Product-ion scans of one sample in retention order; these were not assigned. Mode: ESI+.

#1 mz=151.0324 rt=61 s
HIGH: 66.0194	86.9928	100.0243	105.0032	110.0099	118.0349	123.0143	128.0184	146.0295. MID: 68.9824	70.9793	82.0138	87.9942	101.0247	106.9987	111.0108	114.9992	119.0370	120.0333	129.0199	130.0150	146.0500	147.0314	148.0260. LOW: 58.9976	65.0242	67.9356	68.0170	84.0797	96.9873	102.0205	106.0038	124.0124	125.0110	148.1697.

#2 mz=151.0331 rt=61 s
HIGH: 100.0240	105.0029	110.0082	118.0342	123.0134	128.0188	146.0302. MID: 66.0188	68.9822	70.9790	82.0153	86.9924	106.0055	107.0015	119.0356	120.0357	122.1418	125.0133	129.0201. LOW: 51.9959	67.0325	68.9434	83.0185	84.0115	87.9940	101.0267	102.0195	104.9806	105.0235	122.9265	123.0401	124.0157	125.9643	140.9539	147.0308	148.0371.

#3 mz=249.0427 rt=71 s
HIGH: 82.9977	101.0077	123.0048	129.0037	147.0137. MID: 75.0107	79.0029	89.0083	106.0204	111.0059	113.0090	114.0038	119.0191	120.0187	121.0109	129.0218	130.0018	131.0021	132.0233	139.0236	143.0187	144.0298	145.0134	155.0202	156.0481	159.0238	160.0114	178.0232	189.0269	190.0219	201.0237	203.0368	222.0524	234.9596	249.0407. LOW: 173.0351.

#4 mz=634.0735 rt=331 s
HIGH: 343.9966. MID: 123.0427	139.0435	193.9753	198.9911	204.9688	220.9583	248.9932	345.0078	345.0905	357.0148	362.0084	364.0169	472.0376	481.0463	482.0262	483.0465	495.0041	500.0508	634.0762. LOW: 228.9684	237.9911	273.0166	321.9603	352.9807	363.0086	416.9234	460.0361	477.0257	496.0447	497.0658	501.0374	501.1348	502.0584.

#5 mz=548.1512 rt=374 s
HIGH: 229.0183	247.0264	372.0968. MID: 56.0337	71.0512	85.0309	97.0276	98.9773	127.0402	179.0214	191.0719	203.0065	214.0479	219.0195	271.0321	277.0659	325.0293	372.1626	379.9749	391.0733. LOW: 73.0086	122.9746	123.9823	145.0503	189.0062	221.0456	227.0014	228.0678	230.0213	245.0090	264.0307	393.0760.

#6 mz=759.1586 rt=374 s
HIGH: 302.9955	341.0128	407.0405	408.0451	597.1018. MID: 216.9790	260.9869	261.9951	276.9965	279.0378	301.0183	303.0241	303.9986	305.0096	313.0151	315.9972	329.0069	331.0273	338.0269	346.0158	348.0296	349.0409	371.0175	405.0541	409.0462	417.0386	435.0520	598.1127	599.1115	759.1603. LOW: 234.9934	276.9784	293.0067	300.9899	332.0265	384.0196.

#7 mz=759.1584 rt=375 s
HIGH: 263.0021	302.9953	341.0094	407.0417	408.0456	597.1072. MID: 61.9895	97.0274	158.9753	216.9830	260.9862	261.9959	272.9863	278.9944	303.9969	305.0084	313.0171	316.0029	317.0028	325.1419	329.0075	337.0169	340.9322	342.0162	347.0261	359.0191	369.0325	371.0227	405.0498	417.0400	422.0400	435.0471	598.1081	599.1129	709.4065	759.1644.

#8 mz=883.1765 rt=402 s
HIGH: 153.0178	271.0592	409.0919. MID: 123.0435	124.0452	147.0471	151.0396	154.0241	165.0587	259.0559	303.0522	393.0872	410.0954	443.0939	563.1258. LOW: 139.0362	163.0372	179.0310	189.0532	260.0609	272.0650	272.1201	283.0537	287.0547	291.0439	291.0792	374.2126	392.0901	394.0916	395.1003	399.0790	409.1483	411.1121	435.1060	441.0740	883.1807.

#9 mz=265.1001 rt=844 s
HIGH: 100.0751. MID: 72.0433. LOW: 140.8929	187.9968.

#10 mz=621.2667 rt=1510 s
HIGH: 561.2512	621.2731. MID: 135.0833	382.1642	446.2085	473.2159	473.2906	475.2088	488.2093	491.2116	501.2159	519.2137	533.2562	534.2530	562.2534	563.2668	593.2997	594.2830. LOW: 97.0646	223.1493	270.0484	335.2660	420.2195	432.1969	433.1960	441.1672	447.2354	456.1887	461.1945	474.2025	489.2077	505.2271	505.2628	517.2288	590.2470	593.2585.

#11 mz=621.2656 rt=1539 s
HIGH: 561.2544	621.2722. MID: 97.8793	209.0601	400.2706	445.2139	447.2198	460.1985	473.2943	475.2235	488.2178	501.2299	519.2320	533.2559	535.2563	562.2571	563.2564	565.2761	591.2546	619.4383. LOW: 284.8994	368.1710	434.7702	446.2206	459.2318	471.7458	473.1939	474.2040	475.2605	487.2219	505.2469	505.2757	518.1979	545.2336	558.1947	563.2917.

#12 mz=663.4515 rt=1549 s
HIGH: 383.1396	439.2029	495.2637	663.4584. MID: 57.0682	187.0982	240.9828	257.0638	327.0795	353.2119	363.1660	371.2929	384.1494	385.1461	439.2771	440.2069	496.2728	497.2811	543.2309	551.3289	607.4047	609.3927. LOW: 167.0678	274.0150	326.9919	440.2820	441.2102	498.3016	606.1086	608.3926.

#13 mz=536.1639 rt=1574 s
HIGH: 73.0467	147.0657	167.0571	281.0506	282.2812	299.0607. MID: 73.8788	74.0800	83.0869	91.0572	138.1342	149.0436	165.0741	207.0352	223.0644	239.0994	262.2558	265.0215	266.9985	281.2957	282.0486	287.0042	301.0628	326.9659	342.0194	344.9742	415.0413	497.2898	503.1076	504.1086	519.1394	520.1450	534.4918. LOW: 94.0679	150.0414	195.9702.

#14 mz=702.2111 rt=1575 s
HIGH: 73.0463	223.0630	266.9995	281.0511	355.0701	371.1004	372.0990	445.1190. MID: 91.0573	147.0651	149.0455	167.0546	207.0331	224.0658	225.0433	268.0004	268.9959	282.0514	285.0118	297.0815	298.0835	299.0617	324.9859	341.0161	342.0223	356.0662	357.0727	359.0280	373.1019	429.0880	430.0925	446.1128	447.1180. LOW: 286.0138	360.0295	448.1139.

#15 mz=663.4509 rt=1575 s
HIGH: 439.2035	495.2673	496.2677	663.4547. MID: 57.0708	105.0689	307.1140	327.0773	364.1787	383.1409	384.1420	440.2113	441.2200	496.3190	497.2690	551.3242	552.3215	607.3934	608.3832. LOW: 121.0988	131.1151	137.0156	221.0794	241.1059	251.0514	363.1652	381.1434	385.9471	439.2559	453.2189	486.2520	496.0595	553.3419	570.5097	608.4692	647.3456.

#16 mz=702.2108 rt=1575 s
HIGH: 73.0467	223.0627	266.9973	281.0505	299.0597	341.0178	355.0712	371.1006	372.1029	445.1169. MID: 91.0562	147.0659	149.0457	167.0571	207.0314	209.0359	224.0636	225.0441	268.0009	268.9997	282.0504	285.0076	286.0134	297.0846	356.0695	357.0717	359.0310	373.0991	429.0895	430.0901	446.1246	447.1198. LOW: 283.0439	300.0638	342.0190	360.0306.

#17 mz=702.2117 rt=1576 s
HIGH: 73.0462	223.0626	281.0496	341.0160	355.0683	371.0994	445.1204. MID: 91.0565	147.0650	149.0446	167.0541	207.0326	224.0642	225.0396	266.9981	282.0499	285.0093	297.0813	299.0620	300.0615	342.0173	356.0687	357.0722	359.0294	360.0273	372.0994	373.0999	429.0885	430.0867	446.1224	447.1137. LOW: 268.9948	283.0505	286.0067	298.0817	361.0245.

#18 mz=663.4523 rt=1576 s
HIGH: 383.1444	439.2024	495.2652	551.3317	663.4594. MID: 91.0500	125.0626	147.1150	148.1191	307.1094	327.0634	384.1459	440.2077	496.2686	497.2776	553.3668	607.3961	608.4006	609.4067	645.5477. LOW: 57.0711	147.0664	177.1240	186.0858	249.0896	257.1114	265.0247	272.2534	302.2426	347.1894	363.1809	383.0757	441.2193	469.3440	497.9685	642.0618.

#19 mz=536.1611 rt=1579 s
HIGH: 73.0460	281.0516	299.0618. MID: 91.0562	147.0657	149.0434	167.0563	207.0352	221.0843	239.0952	266.9986	282.0504	282.2804	283.0504	299.3069	326.9670	415.0390	503.1082	504.1067	505.1018	519.1379	536.1675. LOW: 74.0473	150.0465	223.0650	225.0500	265.0200	266.0119	281.2916	300.0592	301.0588	341.0161	344.9853	416.0321	417.0291	520.1386.

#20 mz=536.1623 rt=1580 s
HIGH: 73.0460	147.0653	281.0511	299.0614	503.1070. MID: 91.0564	149.0457	167.0578	282.0526	282.2789	283.0459	300.0631	326.9658	341.0175	415.0352	504.1037	519.1393. LOW: 101.0602	148.9615	151.0431	207.0276	221.0848	223.0816	223.1023	226.0411	266.0182	267.0001	281.2962	300.3017	301.0564	327.9642	344.9744	359.0311	416.0291	505.1059	521.1302.

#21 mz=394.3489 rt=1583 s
HIGH: 195.1205. MID: 45.0341	55.0557	61.0112	71.0902	89.0619	94.0637	99.0252	101.0409	102.9416	107.0876	109.0636	127.1503	128.9809	130.9825	133.0885	137.0586	139.9862	149.0664	160.0737	196.1205	232.0335	240.8882	281.9642	299.2739	317.2864. LOW: 80.9483	112.9610	133.0643	149.0214	263.0970	291.2021	353.3250.

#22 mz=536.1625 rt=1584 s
HIGH: 73.0470	147.0657	149.0445	281.0518	299.0616	503.1066. MID: 91.0569	148.0662	167.0554	207.0313	221.0831	281.2983	282.0513	282.2801	283.0468	326.9657	341.0226	359.0291	415.0347	504.1064	519.1384	520.1357	536.1643. LOW: 225.0434	265.0205	266.9982	283.2843	297.0827	299.3044	300.0626	301.0573	327.9637	344.9772	416.0392	505.1095	521.1408.

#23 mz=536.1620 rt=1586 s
HIGH: 73.0463	147.0650	281.0515	282.2801	299.0625. MID: 74.0467	91.0567	148.0663	149.0447	167.0546	221.0862	223.0635	265.0180	282.0521	283.0464	300.0613	326.9666	341.0180	415.0360	416.0411	503.1091	504.1047	505.1076	519.1357. LOW: 149.0631	165.0742	207.0345	225.0403	239.0950	266.0230	281.2937	299.3045	301.0589	344.9750	520.1439	536.1666.

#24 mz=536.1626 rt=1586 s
HIGH: 73.0467	147.0657	149.0444	281.0504	299.0610. MID: 91.0561	148.0657	167.0557	221.0846	265.0195	282.0530	282.2784	300.0616	326.9652	344.9771	415.0374	503.1051	504.1056	505.1055	519.1452	520.1305	536.1650. LOW: 105.0690	168.0564	169.0520	207.0332	223.0603	266.0219	266.9997	283.0475	283.2805	301.0589	341.0216	359.0299	416.0307	417.0326.

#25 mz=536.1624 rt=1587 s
HIGH: 73.0469	147.0648	149.0449	281.0508	299.0618	503.1057. MID: 91.0587	148.0654	167.0557	221.0848	239.0968	265.0222	266.0197	281.2963	282.0508	282.2784	300.0596	301.0609	326.9671	341.0190	344.9757	415.0350	504.1063	505.1053	519.1396. LOW: 151.0423	208.0320	223.0667	225.0446	283.0377	297.0835	327.9656	359.0359	416.0323	520.1378	536.1606.

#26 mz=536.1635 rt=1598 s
HIGH: 147.0653	149.0450	281.0510	282.2806	299.0614	415.0368	503.1078. MID: 73.0470	91.0573	167.0546	207.0312	221.0845	225.0428	239.0922	265.0213	282.0516	283.0490	283.2809	300.0641	326.9655	341.0208	504.1059	505.1066	519.1348	520.1356. LOW: 74.0449	148.0658	150.0473	242.7674	281.2930	299.3033	301.0559	344.9810	359.0311	503.2169	521.1322.

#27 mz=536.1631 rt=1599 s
HIGH: 147.0648	281.0510	282.2788	299.0604	503.1085. MID: 73.0457	148.0670	149.0444	167.0576	221.0830	239.0968	265.0191	281.2943	282.0521	283.0320	299.3075	300.0640	326.9692	342.0168	415.0365	504.1081	505.1071	519.1356. LOW: 74.0474	91.0576	149.0614	151.0415	165.0764	225.0447	267.0005	283.2853	324.9814	327.9611	344.9752	521.1366	536.1641.

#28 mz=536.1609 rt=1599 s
HIGH: 73.0461	147.0665	149.0450	281.0517	282.2798	299.0596. MID: 149.0659	167.0549	225.0444	281.2975	282.0528	299.3021	300.0581	326.9688	344.9754	415.0379	416.0363	503.1077	504.1087	519.1386	536.1611. LOW: 91.0567	122.0816	168.0543	221.0839	223.0618	239.0943	265.0217	283.0438	283.2831	301.0624	325.2520	327.9638	342.0139	346.9772	505.1088.

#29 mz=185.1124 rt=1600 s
HIGH: 116.9718	117.9791	119.9755	126.9668	162.9942. MID: 57.9338	58.9423	62.9300	73.9561	97.9368	98.9485	114.9570	117.0584	118.9676	121.9657	127.9766	128.9636	130.9663	135.9903	139.9873	172.9904. LOW: 59.9308	82.9695	96.9591	102.9574	103.9511	112.9492	127.9958	128.9824	137.9825	143.9570	152.9704	154.0636	155.0731	168.0786	179.9768.

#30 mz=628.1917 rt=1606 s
HIGH: 73.0463	207.0313	223.0629	266.9986	281.0509	299.0636	355.0711	371.1016. MID: 167.0549	208.0334	224.0673	225.0429	226.0372	239.0946	268.0022	282.0493	285.0075	297.0840	300.0633	341.0221	356.0719	357.0656	359.0336	360.0243	372.0994	373.0998	389.1043	429.0784	430.0864	445.1238	446.1254. LOW: 91.0573	113.0718	113.1094	196.9758	221.0845.

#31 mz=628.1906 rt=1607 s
HIGH: 73.0468	223.0637	266.9981	281.0518	355.0712	371.0999	372.1037. MID: 75.0432	91.0572	147.0653	149.0449	207.0337	224.0614	225.0428	267.9995	282.0516	283.0496	285.0055	297.0818	298.0850	299.0609	356.0679	359.0300	373.1025	429.0889	445.1234	446.1247. LOW: 167.0561	227.0384	268.9934	301.0599	341.0206	342.0229	357.0676	371.1612	447.1122.

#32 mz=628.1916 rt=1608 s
HIGH: 73.0468	223.0639	266.9998	355.0704	371.1015	372.1013. MID: 91.0563	149.0437	207.0328	224.0651	225.0439	267.9995	281.0529	285.0092	297.0832	299.0633	357.0691	373.1004	445.1212. LOW: 74.0492	167.0550	208.0321	221.0829	282.0535	283.0460	286.0093	298.0822	300.0645	341.0184	356.0705	359.0348	374.0989	389.1136	429.0870	446.1216	447.1192.

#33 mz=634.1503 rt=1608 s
HIGH: 634.1516. MID: 74.0490	75.0441	83.0847	89.0564	91.0587	111.0788	133.0875	149.0426	169.0522	208.0289	209.0275	215.0355	223.0593	224.0649	224.0880	225.0657	225.0905	227.0429	267.0052	282.1028	283.0461	289.0009	298.0869	301.0562	344.0063	357.0687	371.1041	371.2299	374.1028	375.0976	377.0841	391.0791	431.0750	448.1206	632.5048.

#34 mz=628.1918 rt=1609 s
HIGH: 73.0466	223.0638	355.0704	371.1013. MID: 91.0578	149.0454	207.0325	224.0629	225.0453	266.9995	267.9956	281.0501	282.0480	285.0108	297.0815	299.0613	341.0188	356.0716	357.0670	372.1017	373.0994	429.0886	445.1202. LOW: 74.0510	147.0643	226.0458	227.0396	283.0425	286.0084	298.0813	300.0622	301.0636	342.0179	359.0250	446.1153	447.1238.

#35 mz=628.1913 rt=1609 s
HIGH: 73.0470	207.0310	223.0635	267.0000	281.0513	355.0697	371.1003	372.0984. MID: 91.0570	149.0451	224.0639	225.0444	267.9995	282.0497	285.0088	297.0831	299.0608	341.0187	356.0707	373.0988	429.0884	445.1186. LOW: 147.0652	167.0556	208.0324	209.0312	268.9953	283.0463	286.0078	298.0820	300.0670	324.9872	342.0222	357.0690	359.0291	446.1218.

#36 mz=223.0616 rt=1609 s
HIGH: 191.0018	207.0333. MID: 73.0469	91.0580	133.0118	137.0088	138.0086	151.0239	155.0219	162.9697	164.9831	169.0345	177.9585	178.9673	180.9593	192.0026	195.0001	207.1838	208.0333	209.0128. LOW: 51.9418	71.0488	82.0513	93.0353	102.9634	115.0027	124.9419	156.9839	160.9651	163.0539	165.9840	175.9725	189.0212	192.9855	208.1882	211.0108.

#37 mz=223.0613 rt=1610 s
HIGH: 207.0326. MID: 73.0471	91.0568	115.0026	118.9984	133.0137	160.9516	178.9644	191.0012	208.0330	209.0131. LOW: 45.0152	58.0674	74.0439	75.0262	85.0457	95.0772	96.0672	101.9411	119.9968	133.0328	134.9199	135.0088	135.0311	137.0073	150.9508	151.0235	158.9749	162.9696	164.0593	164.9824	169.0355	170.0373	175.9783	207.1875	210.0130.

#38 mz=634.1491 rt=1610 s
HIGH: 634.1553. MID: 75.0437	89.0441	111.0444	137.0168	147.0646	149.0448	150.0431	151.0397	179.0895	208.0320	209.0298	210.0289	225.0663	251.1241	264.1494	282.0477	283.0504	285.0137	285.0429	287.0094	288.0089	289.0042	301.0812	313.2411	343.0229	356.0777	357.0714	359.0641	373.0983	374.0974	375.1045	431.0976	433.0836	512.7963	597.1639.

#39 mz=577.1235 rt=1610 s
HIGH: 73.0463	355.0701. MID: 71.0860	91.0573	91.0766	221.0864	239.1003	267.0018	281.0480	285.0104	356.0782	357.0712	401.9799. LOW: 74.0462	127.1100	147.0659	149.0440	167.0533	195.1217	198.1550	207.0406	222.0961	225.0424	265.0175	272.8877	282.0517	283.0292	298.0010	319.1549	346.2824	355.1387	355.1597	358.0691	401.0217	416.0361	418.9910.

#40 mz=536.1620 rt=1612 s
HIGH: 281.0496	282.2777	299.0598. MID: 73.0464	133.0850	147.0637	149.0449	167.0555	221.0822	265.0219	281.2927	282.0508	283.0454	283.2888	300.0586	341.0139	344.9803	366.3240	503.1047. LOW: 83.0701	85.0996	123.0402	129.9262	148.0658	203.1067	208.0325	222.0966	225.0482	253.1382	297.0872	359.0265	400.9997	417.0460	472.2997	504.1065	522.1380.

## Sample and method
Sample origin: Nepenthes x ventrata
MS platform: Bruker Daltonics maXis series
Sample: treatment: untreated (no prey); method: diluted 1:10 injection, positive mode; material: pitcher tissue; extract: polar (methanol buffer); time: 72 h
Data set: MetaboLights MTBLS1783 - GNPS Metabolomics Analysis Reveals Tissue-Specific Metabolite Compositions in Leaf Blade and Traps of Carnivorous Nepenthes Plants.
